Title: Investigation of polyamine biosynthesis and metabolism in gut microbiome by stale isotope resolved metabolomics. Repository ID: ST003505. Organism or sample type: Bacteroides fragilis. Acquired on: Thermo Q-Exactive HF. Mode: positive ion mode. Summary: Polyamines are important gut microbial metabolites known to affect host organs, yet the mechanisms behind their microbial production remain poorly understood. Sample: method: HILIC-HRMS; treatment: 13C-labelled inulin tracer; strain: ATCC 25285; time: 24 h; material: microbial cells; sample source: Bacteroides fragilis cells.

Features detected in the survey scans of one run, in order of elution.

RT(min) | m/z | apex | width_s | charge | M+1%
5.43 | 244.0928 | 6.2e5 | 24 | - | -
5.43 | 253.0929 | 5.3e5 | 22 | - | -
5.44 | 239.1023 | 3.2e5 | 11 | - | -
5.46 | 182.0924 | 2.6e5 | 14 | - | -
5.48 | 131.9960 | 5.5e5 | 6 | - | -
5.48 | 370.2333 | 4.0e5 | 38 | - | -
5.48 | 286.1045 | 3.3e5 | 17 | - | -
5.48 | 304.8696 | 2.5e5 | 10 | - | -
5.49 | 344.1813 | 1.2e6 | 24 | - | -
5.49 | 367.1496 | 1.0e6 | 14 | - | -
5.49 | 178.0531 | 9.3e5 | 9 | - | -
5.49 | 132.0918 | 7.3e5 | 6 | - | -
5.49 | 405.1975 | 6.8e5 | 20 | 1 | 19
5.49 | 259.6270 | 3.1e5 | 10 | - | -
5.49 | 225.0868 | 2.8e5 | 18 | - | -
5.50 | 132.0869 | 3.2e5 | 24 | - | -
5.51 | 352.1498 | 2.6e5 | 17 | - | -
5.52 | 331.1607 | 5.6e5 | 13 | - | -
5.52 | 357.1762 | 4.0e5 | 13 | - | -
5.52 | 275.1428 | 3.9e5 | 10 | 1 | 30
5.52 | 368.1533 | 2.7e5 | 8 | - | -
5.53 | 132.0958 | 2.7e6 | 11 | - | -
5.53 | 132.0900 | 5.2e5 | 2 | - | -
5.53 | 402.1978 | 5.2e5 | 16 | - | -
5.53 | 233.1493 | 2.4e5 | 12 | - | -
5.53 | 452.4205 | 2.3e5 | 16 | - | -
5.54 | 132.2079 | 9.8e5 | 5 | - | -
5.54 | 270.1445 | 7.0e5 | 36 | - | -
5.54 | 317.1816 | 6.4e5 | 13 | - | -
5.54 | 285.1385 | 5.0e5 | 18 | - | -
5.54 | 361.2078 | 2.5e5 | 15 | - | -
5.57 | 334.1606 | 6.9e5 | 39 | - | -
5.57 | 286.3102 | 5.6e5 | 31 | - | -
5.57 | 204.0978 | 4.9e5 | 23 | - | -
5.57 | 360.2682 | 4.0e5 | 8 | - | -
5.57 | 198.0581 | 2.6e5 | 13 | - | -
5.57 | 341.1565 | 2.5e5 | 17 | - | -
5.58 | 355.1720 | 8.7e5 | 11 | - | -
5.58 | 255.1337 | 4.1e5 | 14 | - | -
5.59 | 146.0268 | 4.8e5 | 11 | - | -
5.59 | 262.1477 | 3.5e5 | 13 | - | -
5.59 | 146.0811 | 3.1e5 | 10 | - | -
5.60 | 359.2648 | 1.6e6 | 11 | - | -
5.60 | 132.1108 | 1.4e6 | 14 | - | -
5.60 | 132.0164 | 1.4e6 | 4 | - | -
5.60 | 132.1137 | 7.5e5 | 2 | - | -
5.60 | 70.0659 | 4.4e5 | 12 | - | -
5.60 | 229.1657 | 3.2e5 | 8 | - | -
5.60 | 387.2710 | 2.6e5 | 17 | - | -
5.61 | 131.6632 | 1.0e6 | 15 | - | -
5.61 | 132.5422 | 9.4e5 | 4 | - | -
5.61 | 383.2033 | 3.8e5 | 14 | - | -
5.62 | 162.0760 | 7.2e5 | 8 | - | -
5.62 | 164.0375 | 5.0e5 | 10 | - | -
5.62 | 398.2023 | 3.6e5 | 22 | - | -
5.62 | 61.0403 | 2.8e5 | 18 | - | -
5.63 | 248.1239 | 2.3e6 | 14 | 1 | 12
5.63 | 156.0766 | 8.1e5 | 18 | - | -
5.63 | 275.1347 | 4.8e5 | 15 | - | -
5.63 | 270.1194 | 3.4e5 | 9 | - | -
5.63 | 97.0764 | 3.2e5 | 11 | - | -
5.63 | 347.1921 | 2.9e5 | 12 | - | -
5.63 | 440.2134 | 2.8e5 | 13 | - | -
5.63 | 116.0839 | 2.5e5 | 8 | - | -
5.63 | 446.2240 | 2.4e5 | 12 | - | -
5.64 | 247.1286 | 2.3e6 | 59 | - | -
5.64 | 207.0974 | 1.4e6 | 21 | - | -
5.64 | 217.0970 | 1.2e6 | 9 | 1 | 17
5.64 | 263.1963 | 8.6e5 | 13 | - | -
5.64 | 173.1284 | 3.7e5 | 13 | - | -
5.64 | 458.3082 | 2.6e5 | 14 | - | -
5.64 | 445.2038 | 2.5e5 | 12 | - | -
5.65 | 227.1137 | 5.8e5 | 9 | - | -
5.65 | 243.1086 | 5.4e5 | 8 | - | -
5.65 | 304.8723 | 5.3e5 | 8 | - | -
5.65 | 275.1247 | 4.2e5 | 7 | - | -
5.65 | 87.0939 | 3.3e5 | 22 | - | -
5.65 | 278.1708 | 3.2e5 | 16 | - | -
5.65 | 138.1219 | 2.9e5 | 33 | - | -
5.66 | 267.1085 | 1.1e6 | 13 | 1 | 13
5.66 | 430.3017 | 2.4e5 | 12 | - | -
5.67 | 132.5424 | 7.9e5 | 12 | - | -
5.67 | 222.0953 | 4.2e5 | 10 | - | -
5.67 | 75.0323 | 2.8e5 | 22 | - | -
5.68 | 132.1897 | 1.1e6 | 7 | - | -
5.68 | 319.1608 | 6.4e5 | 12 | - | -
5.68 | 86.1001 | 5.0e5 | 10 | - | -
5.68 | 204.1229 | 5.0e5 | 11 | - | -
5.68 | 298.1143 | 4.1e5 | 15 | - | -
5.68 | 234.1082 | 3.1e5 | 31 | - | -
5.68 | 209.0919 | 2.9e5 | 16 | - | -
5.68 | 73.0292 | 2.8e5 | 13 | - | -
5.69 | 172.1080 | 2.6e5 | 15 | - | -
5.70 | 69.0706 | 3.2e5 | 11 | - | -
5.70 | 132.1308 | 2.5e5 | 6 | - | -
5.72 | 152.0704 | 2.7e5 | 11 | - | -
5.73 | 132.0144 | 1.8e6 | 7 | 1 | 8
5.73 | 89.0714 | 2.5e5 | 12 | - | -
5.74 | 132.1877 | 2.2e6 | 7 | 1 | 8
5.76 | 243.1450 | 7.2e5 | 15 | - | -
